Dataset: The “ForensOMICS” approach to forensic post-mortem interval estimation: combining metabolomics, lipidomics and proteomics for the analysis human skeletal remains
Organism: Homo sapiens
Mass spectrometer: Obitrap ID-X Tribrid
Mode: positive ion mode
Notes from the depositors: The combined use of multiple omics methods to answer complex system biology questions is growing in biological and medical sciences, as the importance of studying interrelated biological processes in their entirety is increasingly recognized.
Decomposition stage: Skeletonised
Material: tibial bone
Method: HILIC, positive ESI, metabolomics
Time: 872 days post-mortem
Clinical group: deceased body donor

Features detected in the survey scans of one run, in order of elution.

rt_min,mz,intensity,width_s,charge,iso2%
7.49,159.1234,2.7e5,6,-,-
7.49,145.1330,2.4e5,3,-,-
7.49,118.0857,2.1e5,6,-,-
7.49,142.0623,1.1e5,5,-,-
7.49,582.2903,9.0e4,5,-,-
7.49,820.0114,7.9e4,3,-,-
7.49,788.6067,7.7e4,6,-,-
7.49,385.2441,6.2e4,5,-,-
7.49,651.4819,5.9e4,8,-,-
7.49,907.5612,5.6e4,12,-,-
7.49,660.9841,4.9e4,3,-,-
7.49,568.3988,4.4e4,11,-,-
7.50,307.9692,5.9e4,6,-,-
7.50,176.1275,4.4e4,6,-,-
7.51,124.0518,5.0e4,5,-,-
7.54,215.1383,4.1e5,5,1,-
7.55,141.0730,7.2e4,6,-,-
7.57,274.1501,6.2e4,6,-,-
7.58,130.1585,5.5e5,3,-,-
7.59,735.2940,1.9e5,4,1,-
7.59,665.4173,1.3e5,5,-,-
7.59,858.0986,1.1e5,3,1,-
7.59,611.0515,6.0e4,4,-,-
7.59,756.5324,5.8e4,6,-,-
7.59,761.5463,5.7e4,3,-,-
7.59,766.2236,5.5e4,3,1,-
7.59,607.4561,5.4e4,4,-,-
7.59,739.5343,5.2e4,5,-,-
7.59,548.3625,4.9e4,4,-,-
7.59,393.2092,4.4e4,4,-,-
7.59,408.3676,4.4e4,16,-,-
7.59,553.7234,4.2e4,5,-,-
7.59,758.3695,1.4e5,2,1,-
7.59,372.2589,1.1e5,17,-,-
7.59,535.9005,1.1e5,5,-,-
7.59,816.6385,1.1e5,5,-,-
7.59,328.2320,9.8e4,21,-,-
7.59,800.0575,7.7e4,2,-,-
7.59,132.1014,7.7e4,7,-,-
7.59,493.9836,7.5e4,4,-,-
